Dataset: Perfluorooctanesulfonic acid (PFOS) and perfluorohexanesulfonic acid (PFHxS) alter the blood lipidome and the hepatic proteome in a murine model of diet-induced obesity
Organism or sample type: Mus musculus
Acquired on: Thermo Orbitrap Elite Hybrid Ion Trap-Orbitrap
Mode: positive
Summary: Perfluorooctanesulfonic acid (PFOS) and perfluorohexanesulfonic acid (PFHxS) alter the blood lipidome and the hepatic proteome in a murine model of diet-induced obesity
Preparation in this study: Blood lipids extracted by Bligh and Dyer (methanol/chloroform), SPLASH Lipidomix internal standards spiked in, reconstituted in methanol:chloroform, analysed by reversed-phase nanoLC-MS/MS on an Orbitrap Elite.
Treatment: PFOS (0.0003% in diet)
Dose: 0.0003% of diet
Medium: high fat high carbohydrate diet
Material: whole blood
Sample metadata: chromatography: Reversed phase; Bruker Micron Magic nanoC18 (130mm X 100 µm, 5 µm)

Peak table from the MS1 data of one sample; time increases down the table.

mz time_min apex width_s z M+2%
585.288 21.68 5.6e3 14 - -
759.398 21.68 3.4e3 40 - -
754.443 21.68 2.1e3 39 1 -
481.154 21.68 8.6e2 75 - -
452.870 21.73 3.0e3 30 - -
411.145 21.73 2.0e3 19 - -
431.092 21.73 1.7e3 135 - -
655.351 21.73 1.2e3 23 1 -
469.329 21.73 9.8e2 27 - -
799.301 21.73 9.3e2 11 - -
447.123 21.78 2.6e3 58 - -
650.397 21.78 1.6e3 22 - -
486.189 21.78 9.9e2 22 - -
653.414 21.80 3.5e3 32 - -
381.225 21.80 3.1e3 24 1 -
412.210 21.85 8.3e2 16 - -
618.333 21.90 1.5e3 15 - -
623.288 21.90 1.2e3 11 - -
565.071 21.90 9.4e2 74 - -
798.469 21.94 4.3e3 27 1 -
391.225 21.94 2.7e3 27 - -
413.709 21.94 1.7e3 27 - -
359.240 21.94 8.8e2 36 - -
578.338 22.04 4.0e3 12 - -
583.294 22.04 3.7e3 16 - -
402.216 22.04 2.5e3 27 2 -
668.406 22.04 1.4e3 12 - -
410.730 22.04 1.2e3 25 - -
351.178 22.04 9.6e2 78 - -
612.180 22.06 9.7e3 877 1 -
403.142 22.06 2.7e3 14 - -
381.022 22.06 1.8e3 53 - -
358.200 22.06 1.5e3 28 - -
465.231 22.06 1.1e3 20 - -
359.064 22.06 1.0e3 58 - -
418.033 22.06 9.8e2 188 - -
455.249 22.14 2.0e4 18 1 -
669.309 22.14 1.6e4 18 1 -
433.204 22.14 9.8e3 18 - -
391.194 22.14 7.9e3 18 - -
393.297 22.14 7.9e3 23 1 -
789.310 22.14 6.5e3 14 1 -
430.888 22.14 5.7e3 19 - -
516.301 22.14 5.5e3 18 - -
411.223 22.14 5.2e3 24 - -
432.885 22.14 5.0e3 19 - -
413.207 22.14 4.1e3 32 - -
414.269 22.14 3.7e3 35 - -
375.199 22.14 3.6e3 18 - -
452.870 22.14 3.0e3 14 - -
428.891 22.14 2.9e3 32 - -
454.867 22.14 2.6e3 14 - -
472.275 22.14 1.9e3 18 - -
357.062 22.14 1.6e3 18 - -
415.194 22.14 1.6e3 29 - -
386.015 22.14 1.5e3 21 - -
410.199 22.14 1.3e3 30 - -
391.727 22.14 1.3e3 21 - -
508.202 22.14 1.3e3 68 - -
783.293 22.14 1.2e3 16 - -
399.738 22.14 1.1e3 36 - -
481.262 22.20 1.4e4 22 1 -
629.315 22.20 4.8e3 13 - -
459.280 22.20 4.6e3 22 - -
526.292 22.20 2.6e3 24 - -
441.297 22.20 2.5e3 59 - -
485.043 22.20 2.0e3 23 - -
425.215 22.20 1.5e3 165 - -
433.158 22.28 3.3e3 19 - -
697.440 22.28 2.3e3 36 - -
432.090 22.28 1.0e3 44 - -
677.397 22.36 2.2e3 47 1 -
693.390 22.36 2.1e3 31 - -
543.310 22.36 1.6e3 53 - -
590.848 22.36 9.7e2 22 - -
413.238 22.43 7.5e3 29 2 -
424.229 22.43 6.1e3 29 2 -
842.495 22.43 5.7e3 29 1 -
421.752 22.43 3.7e3 29 2 -
435.722 22.43 3.7e3 29 - -
432.742 22.43 2.8e3 36 2 -
432.212 22.43 2.8e3 25 2 -
530.215 22.43 2.6e3 32 - -
430.265 22.46 1.6e3 51 - -
516.747 22.46 1.1e3 16 - -
974.574 22.46 8.9e2 14 - -
503.208 22.46 8.9e2 16 - -
495.197 22.51 3.0e3 25 - -
694.924 22.51 1.1e3 66 - -
473.215 22.56 2.2e3 18 - -
651.399 22.56 1.1e3 39 - -
716.375 22.56 9.3e2 26 - -
622.364 22.59 2.9e3 14 - -
627.320 22.59 2.4e3 22 - -
530.717 22.59 1.2e3 22 - -
605.338 22.59 1.2e3 20 - -
391.284 22.59 1.2e3 18 - -
357.167 22.63 2.1e4 13 2 -
477.231 22.63 2.0e4 13 1 -
357.698 22.63 1.6e4 13 2 -
435.220 22.63 1.4e4 35 1 -
455.249 22.63 1.2e4 13 1 -
560.328 22.63 1.2e4 16 - -
713.336 22.63 9.0e3 16 1 -
391.194 22.63 8.5e3 16 1 -
355.220 22.63 6.7e3 13 2 -
430.888 22.63 4.9e3 31 - -
432.885 22.63 4.8e3 10 - -
433.204 22.63 4.0e3 13 - -
425.155 22.63 3.2e3 10 2 -
833.336 22.63 3.2e3 13 1 -
411.222 22.63 2.6e3 10 - -
519.241 22.63 1.2e3 10 - -
516.302 22.69 5.3e3 16 1 -
350.187 22.69 2.6e3 10 - -
455.171 22.73 3.2e3 18 - -
565.072 22.73 8.2e2 21 - -
525.288 22.78 1.9e4 18 1 -
503.306 22.78 7.6e3 18 - -
459.280 22.78 6.0e3 18 - -
686.199 22.78 4.5e3 54 - -
552.228 22.78 3.6e3 28 2 -
538.760 22.78 2.3e3 45 - -
476.307 22.78 1.4e3 21 - -
536.282 22.78 1.3e3 37 - -
509.257 22.78 1.3e3 16 - -
435.251 22.86 2.5e4 23 2 -
454.756 22.86 1.1e4 23 2 -
886.521 22.86 7.3e3 23 1 -
452.278 22.86 5.6e3 23 2 -
693.391 22.86 3.5e3 63 1 -
715.372 22.86 3.1e3 84 - -
447.123 22.86 2.6e3 30 - -
549.751 22.86 1.5e3 16 - -
457.233 22.93 2.7e4 28 2 -
446.242 22.93 2.0e4 23 2 -
443.765 22.93 1.2e4 23 2 -
454.225 22.93 5.5e3 23 2 -
551.304 22.93 2.6e3 16 - -
497.251 22.93 1.8e3 19 - -
649.365 22.93 1.5e3 75 - -
614.178 22.93 1.3e3 295 - -
407.204 22.93 1.2e3 93 - -
612.861 23.00 9.9e2 21 - -
372.100 23.08 6.3e3 40 - -
671.346 23.08 2.2e3 89 - -
499.275 23.16 2.7e4 18 1 -
377.233 23.16 2.2e4 13 2 -
604.354 23.16 2.1e4 22 1 -
560.328 23.16 1.5e4 22 - -
684.203 23.16 1.3e4 56 1 -
477.231 23.16 1.2e4 18 - -
391.194 23.16 1.0e4 22 - -
455.249 23.16 7.3e3 18 - -
516.301 23.16 5.5e3 18 - -
757.362 23.16 5.2e3 13 - -
375.199 23.16 4.1e3 31 - -
560.773 23.16 4.0e3 31 2 -
758.221 23.16 3.6e3 46 1 -
447.168 23.16 3.6e3 18 - -
503.246 23.16 3.4e3 18 - -
547.272 23.16 3.3e3 45 - -
419.227 23.16 3.1e3 180 - -
615.139 23.16 2.9e3 960 1 -
459.220 23.16 2.7e3 94 - -
687.200 23.16 2.0e3 41 - -
415.194 23.16 1.8e3 31 - -
563.252 23.16 1.3e3 27 - -
569.314 23.23 1.7e4 18 1 -
474.291 23.23 1.6e4 22 2 -
476.238 23.23 1.6e4 22 2 -
362.191 23.23 1.5e4 18 - -
382.015 23.23 1.1e4 27 - -
547.332 23.23 9.1e3 18 - -
360.176 23.23 8.6e3 18 - -
930.547 23.23 8.1e3 22 1 -
375.998 23.23 7.0e3 22 - -
351.200 23.23 6.2e3 13 - -
547.234 23.23 5.7e3 22 - -
737.417 23.23 5.4e3 86 1 -
574.242 23.23 5.3e3 27 2 -
936.506 23.23 4.5e3 22 - -
759.398 23.23 4.5e3 85 1 -
564.359 23.23 3.8e3 22 - -
694.412 23.23 3.8e3 13 - -
558.296 23.23 2.7e3 27 - -
614.344 23.23 2.7e3 22 - -
571.764 23.23 2.2e3 22 - -
391.971 23.23 2.2e3 18 - -
571.233 23.23 1.7e3 22 - -
549.783 23.23 1.7e3 27 - -
754.443 23.23 1.3e3 56 - -
360.033 23.30 2.8e4 27 1 8
394.009 23.30 3.6e3 22 - -
409.220 23.30 1.1e3 119 - -
653.124 23.30 1.1e3 70 - -
580.309 23.45 3.6e3 27 - -
585.265 23.45 2.5e3 31 - -
593.246 23.45 1.8e3 18 - -
596.254 23.53 7.4e3 27 2 -
